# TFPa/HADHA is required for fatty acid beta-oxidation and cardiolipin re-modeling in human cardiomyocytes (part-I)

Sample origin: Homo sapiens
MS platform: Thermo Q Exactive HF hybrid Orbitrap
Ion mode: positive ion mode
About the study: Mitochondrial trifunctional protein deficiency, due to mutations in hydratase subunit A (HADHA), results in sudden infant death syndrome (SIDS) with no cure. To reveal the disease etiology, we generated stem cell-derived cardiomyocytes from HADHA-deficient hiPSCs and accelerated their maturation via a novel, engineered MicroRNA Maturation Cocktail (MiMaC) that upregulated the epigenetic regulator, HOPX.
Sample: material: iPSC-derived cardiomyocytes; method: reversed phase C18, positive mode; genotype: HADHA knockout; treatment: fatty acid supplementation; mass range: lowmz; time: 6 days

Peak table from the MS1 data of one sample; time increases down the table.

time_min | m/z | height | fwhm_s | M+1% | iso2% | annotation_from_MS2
5.45 | 727.5468 | 4.1e6 | 4 | 28 | - |
5.45 | 810.6002 | 2.6e8 | 3 | 49 | 13 | C46H84NO8P [M+H]+
5.45 | 770.6061 | 6.6e6 | 5 | 49 | 13 |
5.45 | 742.5381 | 6.0e6 | 4 | 49 | 18 | C41H77NO8P+
5.45 | 769.5802 | 3.6e6 | 3 | - | - |
5.45 | 202.6463 | 2.6e6 | 3 | - | - |
5.47 | 786.6007 | 6.8e8 | 9 | 49 | 13 | C44H85NO8P+
5.47 | 196.6466 | 7.2e6 | 8 | 13 | - |
5.47 | 196.6523 | 4.5e6 | 9 | - | - |
5.47 | 196.8972 | 3.5e6 | 8 | - | - |
5.50 | 836.6157 | 3.1e7 | 4 | 50 | 14 |
5.50 | 768.5528 | 2.6e7 | 4 | - | - | C43H79NO8P+
5.50 | 538.5191 | 1.9e7 | 3 | 38 | 9 | Cer 34:1;O2, C34H67NO3 [M+H]+
5.50 | 149.0233 | 1.8e7 | 4 | - | - | C8H5O3+
5.50 | 733.6216 | 1.1e7 | 3 | 44 | 12 | SM 36:0;O2, C41H85N2O6P [M+H]+
5.50 | 794.5679 | 1.1e7 | 3 | 51 | 14 | C45H81NO8P+
5.50 | 748.5849 | 1.0e7 | 3 | 46 | 10 | C41H82NO8P [M+H]+
5.50 | 520.5084 | 6.9e6 | 3 | 45 | 4 | Cer 34:1;O2, C34H67NO3 [M+H-H2O]+
5.50 | 738.5432 | 6.2e6 | 3 | 45 | 12 |
5.50 | 692.5222 | 6.1e6 | 3 | 39 | 11 |
5.50 | 786.6863 | 4.3e6 | 8 | - | - |
5.50 | 770.5597 | 3.1e6 | 4 | - | - |
5.50 | 605.5498 | 3.0e6 | 6 | 45 | - |
5.52 | 560.5031 | 3.0e6 | 4 | - | - |
5.52 | 490.4251 | 2.9e7 | 4 | 35 | - | C31H56NO3+
5.53 | 473.3986 | 5.7e6 | 4 | 34 | 6 |
5.55 | 794.6049 | 1.2e7 | 8 | 51 | - | PC O-38:5, C46H84NO7P [M+H]+
5.55 | 726.5432 | 9.9e6 | 4 | 39 | 10 |
5.55 | 808.5823 | 9.4e6 | 7 | 52 | - |
5.55 | 768.5898 | 8.6e6 | 4 | 50 | - | C44H82NO7P [M+H]+
5.57 | 812.6158 | 5.5e7 | 6 | 51 | 14 | C46H87NO8P+
5.57 | 718.5384 | 4.6e7 | 4 | 44 | 12 | PE 34:1, C39H76NO8P [M+H]+
5.57 | 816.5750 | 2.8e6 | 10 | - | - |
5.60 | 718.5742 | 1.1e8 | 3 | 44 | - | PC O-32:1, C40H80NO7P [M+H]+
5.60 | 738.5433 | 7.3e6 | 4 | 50 | 25 |
5.60 | 820.6209 | 4.4e6 | 4 | 60 | - |
5.60 | 745.6226 | 3.0e6 | 4 | 56 | - |
5.60 | 564.5350 | 2.8e6 | 3 | 36 | - |
5.62 | 768.5537 | 2.4e8 | 4 | 48 | 13 |
5.63 | 744.5541 | 4.6e7 | 5 | 47 | 11 |
5.63 | 796.6200 | 1.5e7 | 6 | 48 | 12 |
5.63 | 748.5848 | 7.2e6 | 4 | 44 | 11 | C41H82NO8P [M+H]+
5.64 | 149.0233 | 1.8e7 | 4 | - | - | C8H5O3+
5.64 | 794.5687 | 1.5e7 | 4 | 51 | 14 | C45H81NO8P+
5.67 | 744.5897 | 8.0e7 | 4 | 48 | - |
5.67 | 149.0233 | 1.9e7 | 7 | - | - | C8H5O3+
5.68 | 720.5904 | 1.1e8 | 5 | 45 | 11 | C40H83NO7P+
5.68 | 742.5725 | 2.7e6 | 3 | 50 | - |
5.73 | 794.6057 | 2.6e7 | 4 | 49 | - | PC O-38:5, C46H84NO7P [M+H]+
5.73 | 746.6060 | 1.8e8 | 5 | 47 | 12 |
5.73 | 812.6163 | 1.4e8 | 4 | 51 | 14 | C46H87NO8P+
5.73 | 752.5585 | 1.0e8 | 4 | 47 | 13 |
5.73 | 770.6053 | 3.2e7 | 4 | 49 | - |
5.73 | 726.5433 | 2.3e7 | 4 | 51 | 12 |
5.73 | 774.6003 | 1.7e7 | 4 | 51 | 11 |
5.73 | 537.5353 | 1.7e7 | 4 | 36 | 7 |
5.73 | 776.5579 | 4.1e6 | 4 | 46 | - |
5.73 | 624.6401 | 3.4e6 | 3 | 41 | 5 |
5.73 | 820.6210 | 3.3e6 | 4 | 62 | - |
5.73 | 532.4393 | 3.0e6 | 5 | 33 | - |
5.77 | 842.5904 | 1.2e7 | 5 | 52 | 14 | PS 40:3, C46H84NO10P [M+H]+
5.77 | 853.3777 | 3.5e6 | 4 | 55 | 20 |
5.77 | 768.5879 | 3.2e6 | 5 | 52 | - |
5.80 | 838.6319 | 1.5e7 | 4 | 54 | 16 |
5.80 | 778.5741 | 8.0e6 | 4 | 51 | - | C45H80NO7P [M+H]+
5.80 | 676.5277 | 6.7e6 | 4 | 41 | - | C37H74NO7P [M+H]+
5.80 | 798.6278 | 3.1e6 | 5 | - | - |
5.82 | 796.6212 | 2.2e7 | 5 | 50 | - |
5.82 | 772.6207 | 1.5e7 | 5 | 45 | 10 | PC O-36:2, C44H86NO7P [M+H]+
5.83 | 552.5350 | 1.9e7 | 4 | 37 | 7 | Cer 35:1;O2, C35H69NO3 [M+H]+
5.83 | 750.5583 | 1.9e7 | 3 | 53 | - |
5.83 | 680.4804 | 1.1e7 | 4 | 46 | - |
5.83 | 664.4571 | 1.1e7 | 4 | 24 | - |
5.83 | 764.5739 | 7.8e6 | 3 | 51 | - |
5.83 | 534.5243 | 6.2e6 | 4 | 36 | - | Cer 35:1;O2, C35H69NO3 [M+H-H2O]+
5.83 | 574.5169 | 4.7e6 | 3 | 37 | - |
5.83 | 708.5128 | 3.5e6 | 3 | 57 | 13 |
5.85 | 663.4536 | 2.4e7 | 4 | - | - |
5.86 | 724.5253 | 3.2e6 | 3 | 46 | - |
5.87 | 149.0233 | 2.0e7 | 3 | - | - | C8H5O3+
5.89 | 702.5433 | 6.9e7 | 4 | 45 | 10 | C39H76NO7P [M+H]+
5.89 | 812.6162 | 4.6e7 | 4 | 53 | 15 | C46H87NO8P+
5.89 | 770.5690 | 2.1e7 | 4 | 49 | 13 | C43H81NO8P+
5.89 | 838.6318 | 1.9e7 | 4 | 52 | 14 |
5.89 | 761.6436 | 1.1e7 | 4 | - | - |
5.91 | 752.5590 | 1.4e8 | 4 | 49 | 13 |
5.91 | 759.6372 | 8.4e7 | 4 | 49 | - | C43H87N2O6P [M+H]+
5.91 | 785.6526 | 1.9e7 | 4 | 44 | 13 | C45H90N2O6P+
5.91 | 149.0233 | 1.7e7 | 2 | - | - | C8H5O3+
5.93 | 778.5741 | 1.6e7 | 5 | 49 | 14 |
5.94 | 774.5399 | 3.1e6 | 6 | - | - |
5.96 | 149.0233 | 2.6e7 | 3 | - | - | C8H5O3+
5.96 | 762.6005 | 2.5e8 | 3 | 49 | 13 | PC 34:0, C42H84NO8P [M+H]+
5.96 | 728.5589 | 2.6e7 | 5 | 41 | 11 | C41H78NO7P [M+H]+
5.96 | 784.5827 | 7.4e6 | 3 | 41 | - | C42H84NNaO8P+
5.96 | 190.6465 | 2.7e6 | 3 | - | - |
5.99 | 811.6681 | 2.7e7 | 5 | 56 | 15 | SM 42:3;O2, C47H91N2O6P [M+H]+
5.99 | 149.0233 | 1.7e7 | 2 | - | - | C8H5O3+
6.01 | 796.6209 | 7.5e6 | 6 | 57 | - |
6.04 | 788.6164 | 3.2e8 | 6 | 49 | 14 | C44H87NO8P+
6.04 | 810.5977 | 1.2e7 | 6 | 49 | - | C44H86NNaO8P+
6.04 | 197.1504 | 3.3e6 | 6 | 14 | - |
6.05 | 149.0233 | 1.6e7 | 3 | - | - | C8H5O3+
6.07 | 796.5844 | 1.0e7 | 5 | 48 | 17 | C45H83NO8P+
6.07 | 822.6368 | 2.9e6 | 6 | 52 | - | C48H89NO7P+
6.08 | 149.0233 | 2.0e7 | 2 | - | - | C8H5O3+
6.11 | 770.5694 | 6.0e7 | 4 | 49 | 13 | PE 38:3, C43H80NO8P [M+H]+
6.11 | 814.6318 | 4.0e7 | 6 | 51 | 14 | C46H88NO8P [M+H]+
6.11 | 149.0233 | 3.6e7 | 3 | 9 | - | C8H5O3+
6.11 | 798.6365 | 1.8e7 | 3 | 50 | 14 | PC O-38:3, C46H88NO7P [M+H]+
6.11 | 634.5404 | 1.2e7 | 3 | 46 | 12 |
6.11 | 792.5512 | 6.5e6 | 3 | 42 | 14 |
6.13 | 720.5539 | 9.4e6 | 5 | 44 | - | PE 34:0, C39H78NO8P [M+H]+
6.13 | 163.1328 | 3.7e6 | 54 | - | - |
6.13 | 639.4958 | 3.5e6 | 4 | 43 | 11 |
6.15 | 149.0233 | 2.3e7 | 4 | - | - | C8H5O3+
6.16 | 566.5505 | 2.3e7 | 4 | 40 | 8 | Cer 36:1;O2, C36H71NO3 [M+H]+
6.16 | 548.5400 | 7.2e6 | 4 | 41 | - | Cer 36:1;O2, C36H71NO3 [M+H-H2O]+
6.16 | 588.5324 | 6.3e6 | 4 | 39 | 7 |
6.19 | 660.5561 | 6.2e6 | 5 | 45 | - | DG 38:5, C41H70O5 [M+NH4]+
6.19 | 796.6212 | 3.4e6 | 5 | 55 | - |
6.21 | 141.0003 | 3.2e6 | 15 | - | - |
6.22 | 746.5699 | 7.7e7 | 3 | 47 | 12 |
6.22 | 754.5741 | 5.2e7 | 3 | 48 | 13 | C43H81NO7P+
6.22 | 149.0233 | 2.9e7 | 3 | - | - | C8H5O3+
6.22 | 799.6690 | 1.2e7 | 2 | 50 | 13 | SM 41:2;O2, C46H91N2O6P [M+H]+
6.22 | 840.6473 | 5.8e6 | 5 | 56 | 17 |
6.22 | 772.5848 | 5.7e6 | 3 | 46 | 12 | C43H83NO8P+
6.22 | 768.5511 | 5.1e6 | 4 | 51 | - |
6.22 | 776.5561 | 4.0e6 | 3 | 48 | - |
6.22 | 773.6539 | 2.8e6 | 3 | 44 | 14 |
6.23 | 831.6947 | 6.9e6 | 3 | 50 | 13 |
6.25 | 610.5403 | 2.1e7 | 4 | 40 | 9 |
6.27 | 615.4956 | 8.5e6 | 4 | 40 | 8 |
6.29 | 141.0004 | 3.0e6 | 3 | - | - |
6.32 | 636.5562 | 8.8e6 | 4 | 43 | - | DG 36:3, C39H70O5 [M+NH4]+
6.32 | 641.5114 | 6.3e6 | 4 | 41 | 10 |
6.32 | 773.6247 | 2.7e6 | 5 | - | - |
6.35 | 149.0233 | 2.9e7 | 9 | 8 | - | C8H5O3+
6.35 | 748.6213 | 2.5e7 | 4 | 46 | 12 | C42H87NO7P+
6.35 | 772.6212 | 5.5e6 | 6 | - | - | PC O-36:2, C44H86NO7P [M+H]+
6.35 | 324.2168 | 3.4e6 | 26 | - | - | C18H30NO4+
6.35 | 802.5719 | 3.0e6 | 5 | 50 | 15 |
6.38 | 780.5900 | 1.2e7 | 5 | 48 | 14 |
6.38 | 754.5742 | 9.2e6 | 4 | 46 | - | C43H80NO7P [M+H]+
6.38 | 840.6475 | 7.1e6 | 5 | 53 | 14 |
6.41 | 565.5665 | 3.3e7 | 4 | 40 | 9 |
6.41 | 652.6714 | 1.1e7 | 4 | 44 | 11 |
6.41 | 666.6869 | 4.2e6 | 4 | 51 | 11 |
6.41 | 774.6363 | 3.7e6 | 7 | 48 | 13 | PC O-36:1, C44H88NO7P [M+H]+
6.43 | 149.0233 | 2.7e7 | 7 | - | - | C8H5O3+
6.43 | 587.5484 | 3.4e6 | 4 | 43 | - |
6.44 | 301.1409 | 6.8e6 | 15 | - | - |
6.46 | 704.5590 | 3.4e6 | 5 | 47 | - | C39H79NO7P+
6.52 | 730.5744 | 9.3e6 | 6 | 47 | 12 | C41H81NO7P+
6.56 | 813.6843 | 1.9e8 | 5 | 53 | 15 | C47H94N2O6P+
6.56 | 835.6658 | 1.2e7 | 7 | 52 | 16 | C47H93N2NaO6P+
6.56 | 798.6005 | 7.0e6 | 4 | 56 | 15 | PE 40:3, C45H84NO8P [M+H]+
6.57 | 787.6686 | 6.2e7 | 4 | 51 | 14 |
6.59 | 790.6314 | 2.7e6 | 4 | 48 | 13 | PC 36:0, C44H88NO8P [M+H]+
6.60 | 809.6507 | 5.8e6 | 4 | 55 | 16 |
6.61 | 816.6474 | 5.4e6 | 5 | 53 | 15 | PC 38:1, C46H90NO8P [M+H]+
6.63 | 149.0233 | 2.2e7 | 4 | - | - | C8H5O3+
6.65 | 548.5037 | 2.6e7 | 5 | 38 | 8 | C35H66NO3+
6.72 | 591.4958 | 7.9e6 | 4 | 39 | 9 |
6.72 | 586.5404 | 4.3e6 | 4 | 41 | 8 | DG 32:0, C35H68O5 [M+NH4]+
6.75 | 149.0233 | 2.3e7 | 6 | - | - | C8H5O3+
6.80 | 662.5719 | 4.0e7 | 3 | 45 | 11 | DG 38:4, C41H72O5 [M+NH4]+
6.80 | 149.0233 | 3.6e7 | 8 | - | - | C8H5O3+
6.80 | 667.5271 | 3.0e7 | 3 | 45 | 11 |
6.80 | 612.5560 | 2.8e7 | 4 | 43 | 9 | DG 34:1, C37H70O5 [M+NH4]+
6.80 | 617.5113 | 1.9e7 | 4 | 42 | 10 | C37H70NaO5+
6.80 | 690.6046 | 2.8e6 | 3 | 53 | 14 |
6.85 | 638.5719 | 8.0e6 | 4 | 41 | - | DG 36:2, C39H72O5 [M+NH4]+
6.85 | 782.6058 | 6.7e6 | 5 | 50 | 14 | C45H84NO7P [M+H]+
6.85 | 643.5272 | 5.7e6 | 5 | 43 | 9 |
6.85 | 594.5820 | 4.7e6 | 4 | 42 | 9 |
6.94 | 646.6133 | 3.1e6 | 5 | 46 | - | Cer 42:3;O2, C42H79NO3 [M+H]+
6.94 | 668.5952 | 2.7e6 | 5 | 45 | 13 | C42H79NNaO3+
6.99 | 149.0233 | 2.6e7 | 5 | 9 | - | C8H5O3+
7.08 | 149.0233 | 2.2e7 | 3 | 9 | - | C8H5O3+
7.09 | 593.5980 | 2.0e7 | 5 | 43 | 9 |
7.09 | 615.5799 | 4.0e6 | 5 | 46 | 10 |
7.10 | 680.7031 | 5.4e6 | 5 | 49 | 12 |
7.23 | 149.0234 | 2.3e7 | 10 | - | - | C8H5O3+
7.23 | 815.7003 | 1.9e7 | 5 | 51 | 14 | C47H96N2O6P+
7.23 | 837.6821 | 5.3e6 | 5 | 56 | 15 |
7.27 | 669.5431 | 3.6e6 | 4 | 41 | 12 |
7.27 | 664.5877 | 2.9e6 | 4 | 47 | 12 |
7.41 | 141.0004 | 3.0e6 | 69 | - | - |
7.44 | 645.5428 | 3.0e6 | 4 | 43 | 10 |
7.45 | 149.0233 | 2.4e7 | 10 | 10 | - | C8H5O3+
7.46 | 131.1623 | 2.6e6 | 8 | - | - |
7.46 | 647.4588 | 7.0e6 | 4 | 46 | 9 |
7.49 | 163.1328 | 3.5e6 | 73 | - | - |
7.49 | 141.0004 | 3.0e6 | 2 | - | - |
7.50 | 648.6289 | 1.6e7 | 5 | 49 | 13 | Cer 42:2;O2, C42H81NO3 [M+H]+
7.51 | 670.6108 | 1.0e7 | 5 | 49 | 11 |
7.51 | 622.6132 | 5.9e6 | 4 | 45 | 9 | Cer 40:1;O2, C40H79NO3 [M+H]+
7.51 | 630.6182 | 4.4e6 | 4 | - | - | C42H80NO2+
